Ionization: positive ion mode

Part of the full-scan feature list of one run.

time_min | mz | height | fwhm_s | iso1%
1.95 | 467.059 | 2.2e3 | 3 | -
1.96 | 364.704 | 4.7e3 | 3 | 18
1.96 | 478.575 | 4.2e3 | 2 | -
1.96 | 467.598 | 3.6e3 | 2 | -
1.96 | 258.133 | 3.0e3 | 4 | -
1.96 | 486.569 | 2.9e3 | 2 | 49
1.96 | 240.102 | 5.2e3 | 2 | -
1.96 | 386.688 | 3.5e3 | 3 | -
1.96 | 451.600 | 2.4e3 | 2 | -
1.97 | 342.165 | 8.0e3 | 2 | -
1.97 | 263.596 | 4.8e3 | 3 | 27
1.97 | 306.544 | 1.1e4 | 2 | 29
1.97 | 250.090 | 9.4e3 | 2 | -
1.97 | 335.514 | 5.6e3 | 2 | 53
1.97 | 409.893 | 3.3e3 | 2 | -
1.97 | 346.964 | 2.2e3 | 3 | -
1.98 | 315.548 | 5.6e3 | 2 | -
1.98 | 314.537 | 4.8e3 | 3 | 31
1.98 | 194.152 | 4.7e3 | 4 | -
1.98 | 502.766 | 4.5e3 | 3 | 49
1.98 | 305.087 | 3.0e3 | 2 | -
1.98 | 299.085 | 2.2e3 | 1 | -
1.98 | 628.073 | 2.1e3 | 2 | -
1.98 | 552.734 | 2.1e3 | 2 | -
1.98 | 471.073 | 4.4e3 | 3 | 36
1.98 | 431.217 | 2.1e3 | 2 | -
1.98 | 477.021 | 2.1e3 | 2 | -
1.99 | 408.220 | 1.3e4 | 2 | 38
1.99 | 509.222 | 8.8e3 | 2 | 47
1.99 | 460.092 | 7.5e3 | 2 | 36
1.99 | 430.206 | 5.9e3 | 2 | 40
1.99 | 479.064 | 5.9e3 | 2 | 40
1.99 | 452.092 | 5.4e3 | 2 | 41
1.99 | 487.238 | 4.4e3 | 2 | 52
1.99 | 265.080 | 4.4e3 | 3 | -
1.99 | 419.212 | 3.6e3 | 2 | 33
1.99 | 427.198 | 3.5e3 | 2 | 45
1.99 | 465.704 | 3.5e3 | 2 | 47
1.99 | 498.229 | 3.3e3 | 2 | 50
1.99 | 520.211 | 2.8e3 | 2 | 55
2.00 | 258.979 | 2.3e3 | 5 | -
2.01 | 472.761 | 3.4e3 | 2 | -
2.01 | 416.549 | 3.2e3 | 1 | -
2.01 | 204.046 | 3.0e3 | 44 | -
2.01 | 364.525 | 2.5e3 | 2 | -
2.01 | 241.995 | 2.4e3 | 3 | -
2.01 | 364.873 | 8.2e3 | 2 | -
2.01 | 230.889 | 2.5e3 | 9 | -
2.02 | 88.023 | 1.1e4 | 1 | -
2.02 | 318.880 | 1.0e4 | 2 | -
2.02 | 280.099 | 9.4e3 | 2 | -
2.02 | 231.910 | 7.2e3 | 4 | -
2.02 | 368.848 | 6.1e3 | 1 | -
2.02 | 77.038 | 5.4e3 | 2 | -
2.02 | 100.112 | 5.4e3 | 1 | -
2.02 | 291.964 | 3.1e3 | 21 | -
2.02 | 282.139 | 2.7e3 | 2 | -
2.02 | 250.940 | 2.7e3 | 1 | -
2.02 | 185.022 | 1.3e4 | 84 | -
2.02 | 381.700 | 8.3e3 | 2 | -
2.02 | 398.208 | 3.6e3 | 3 | -
2.02 | 282.907 | 3.4e3 | 7 | -
2.02 | 300.143 | 2.7e3 | 2 | -
2.03 | 420.188 | 4.0e3 | 2 | -
2.04 | 272.936 | 5.9e3 | 3 | -
2.04 | 334.650 | 4.3e3 | 2 | 40
2.04 | 430.228 | 4.2e3 | 2 | -
2.04 | 630.342 | 3.8e3 | 2 | 33
2.04 | 329.674 | 3.6e3 | 2 | -
2.04 | 446.199 | 2.8e3 | 2 | -
2.04 | 426.659 | 2.1e3 | 2 | -
2.04 | 407.687 | 5.5e3 | 2 | 37
2.05 | 324.681 | 3.1e3 | 3 | 37
2.05 | 452.714 | 2.2e3 | 2 | -
2.05 | 275.983 | 2.9e3 | 5 | -
2.05 | 390.179 | 2.1e3 | 2 | -
2.06 | 472.239 | 5.3e3 | 2 | 23
2.06 | 257.975 | 1.2e4 | 17 | -
2.06 | 308.953 | 3.1e3 | 19 | -
2.06 | 255.000 | 2.8e3 | 4 | -
2.06 | 335.680 | 2.5e3 | 2 | -
2.07 | 279.092 | 6.7e3 | 7 | -
2.07 | 446.905 | 6.7e3 | 2 | 78
2.07 | 358.696 | 6.5e3 | 2 | 39
2.07 | 335.433 | 4.3e3 | 2 | -
2.07 | 330.929 | 3.1e3 | 2 | -
2.08 | 118.122 | 6.4e3 | 22 | -
2.08 | 586.767 | 3.3e3 | 2 | 53
2.08 | 282.903 | 2.9e3 | 3 | -
2.09 | 271.916 | 3.3e3 | 3 | -
2.09 | 275.990 | 2.4e3 | 3 | -
2.09 | 340.072 | 2.2e3 | 2 | -
2.09 | 417.714 | 2.1e3 | 2 | -
2.10 | 438.719 | 3.6e3 | 2 | -
2.10 | 302.193 | 2.8e3 | 2 | -
2.10 | 450.748 | 2.6e3 | 2 | -
2.10 | 375.874 | 4.6e3 | 3 | 50
2.11 | 239.085 | 4.3e3 | 3 | -
2.11 | 181.070 | 2.4e3 | 2 | -
2.11 | 195.121 | 1.1e4 | 2 | -
2.11 | 233.077 | 6.8e3 | 2 | -
2.11 | 201.129 | 3.5e3 | 2 | -
2.11 | 236.986 | 3.0e3 | 3 | -
2.12 | 236.989 | 3.1e3 | 5 | -
2.12 | 308.959 | 2.3e3 | 3 | -
2.13 | 399.553 | 2.6e3 | 2 | 73
2.13 | 377.689 | 3.5e3 | 2 | 47
2.14 | 384.115 | 1.0e4 | 2 | 18
2.14 | 327.159 | 6.8e3 | 2 | 33
2.14 | 301.698 | 3.7e3 | 3 | -
2.14 | 258.133 | 3.1e3 | 9 | -
2.14 | 252.074 | 2.9e3 | 2 | -
2.14 | 241.995 | 2.7e3 | 8 | -
2.14 | 653.315 | 2.2e3 | 2 | -
2.15 | 301.694 | 3.8e3 | 3 | -
2.15 | 521.270 | 1.4e4 | 2 | 51
2.15 | 406.200 | 1.1e4 | 2 | 44
2.15 | 407.213 | 5.0e3 | 2 | 44
2.15 | 360.498 | 5.0e3 | 2 | 60
2.15 | 425.174 | 4.3e3 | 2 | 50
2.15 | 540.243 | 4.0e3 | 2 | 47
2.15 | 283.785 | 3.1e3 | 1 | -
2.16 | 344.684 | 8.4e3 | 2 | 33
2.16 | 247.128 | 5.0e3 | 2 | -
2.16 | 363.661 | 2.5e3 | 2 | -
2.16 | 450.262 | 2.5e3 | 2 | 41
2.16 | 201.123 | 2.2e3 | 3 | -
2.16 | 501.140 | 4.2e3 | 2 | -
2.16 | 352.677 | 3.5e3 | 2 | -
2.16 | 258.130 | 3.0e3 | 6 | -
2.16 | 258.979 | 2.1e3 | 6 | -
2.17 | 263.154 | 4.4e3 | 3 | 33
2.17 | 416.286 | 3.2e3 | 2 | -
2.17 | 392.743 | 2.6e3 | 1 | -
2.17 | 260.199 | 2.6e3 | 3 | -
2.17 | 292.685 | 2.3e3 | 2 | -
2.17 | 271.920 | 3.5e3 | 3 | -
2.17 | 267.169 | 3.1e3 | 3 | -
2.17 | 297.091 | 3.1e3 | 2 | -
2.18 | 139.018 | 1.3e4 | 171 | -
2.18 | 390.204 | 1.1e4 | 2 | 62
2.18 | 218.151 | 5.6e3 | 83 | -
2.18 | 274.965 | 5.0e3 | 34 | -
2.18 | 584.801 | 3.8e3 | 2 | 68
2.18 | 506.462 | 3.6e3 | 2 | -
2.18 | 236.992 | 3.0e3 | 3 | -
2.18 | 632.819 | 2.5e3 | 2 | 52
2.18 | 255.000 | 2.3e3 | 3 | -
2.18 | 239.966 | 7.0e3 | 16 | -
2.18 | 272.933 | 7.0e3 | 8 | -
2.18 | 236.070 | 4.8e3 | 13 | -
2.18 | 506.259 | 3.0e3 | 2 | -
2.18 | 216.089 | 2.2e3 | 5 | -
2.19 | 375.203 | 2.6e3 | 2 | 53
2.19 | 379.693 | 2.2e3 | 2 | -
2.19 | 355.671 | 5.4e3 | 2 | 36
2.19 | 345.195 | 2.8e3 | 2 | -
2.19 | 284.420 | 2.5e3 | 3 | -
2.19 | 629.799 | 2.1e3 | 2 | -
2.20 | 207.110 | 7.7e3 | 2 | 9
2.20 | 384.556 | 6.4e3 | 2 | 69
2.20 | 466.265 | 5.2e3 | 2 | -
2.20 | 305.176 | 2.9e3 | 2 | -
2.20 | 368.204 | 2.6e3 | 2 | 46
2.20 | 378.215 | 2.3e3 | 3 | -
2.20 | 70.013 | 5.6e3 | 116 | -
2.20 | 201.043 | 4.7e3 | 2 | -
2.20 | 311.178 | 3.1e3 | 3 | 52
2.20 | 576.331 | 2.3e3 | 2 | 61
2.20 | 389.233 | 2.3e3 | 2 | -
2.21 | 516.764 | 2.6e3 | 2 | -
2.21 | 263.928 | 2.2e3 | 9 | -
2.21 | 271.916 | 3.0e3 | 3 | -
2.21 | 444.873 | 2.3e3 | 2 | -
2.21 | 543.280 | 2.2e3 | 2 | -
2.22 | 419.701 | 5.0e3 | 3 | -
2.22 | 254.135 | 4.9e3 | 2 | -
2.22 | 173.082 | 3.4e3 | 2 | -
2.22 | 403.562 | 2.8e3 | 2 | 89
2.22 | 402.187 | 9.4e3 | 2 | 44
2.22 | 334.159 | 7.6e3 | 2 | 22
2.22 | 239.969 | 7.1e3 | 2 | -
2.22 | 254.138 | 5.8e3 | 3 | -
2.22 | 446.261 | 4.1e3 | 3 | 24
2.22 | 345.212 | 3.6e3 | 3 | 37
2.22 | 195.061 | 3.0e3 | 2 | -
2.23 | 392.170 | 5.8e3 | 2 | 33
2.23 | 593.323 | 5.2e3 | 2 | 29
2.23 | 356.204 | 3.6e3 | 3 | 41
2.23 | 403.156 | 2.9e3 | 3 | -
2.23 | 376.198 | 2.8e3 | 2 | -
2.23 | 745.386 | 2.7e3 | 2 | 42
2.23 | 228.100 | 2.4e3 | 1 | -
2.23 | 256.794 | 2.1e3 | 3 | -
2.23 | 517.261 | 1.3e4 | 2 | 22
2.23 | 729.408 | 1.0e4 | 2 | 36
2.23 | 630.344 | 4.9e3 | 2 | 29
2.24 | 391.190 | 1.2e4 | 2 | 40
2.24 | 410.163 | 3.1e3 | 3 | 51
2.24 | 485.359 | 3.1e3 | 2 | -
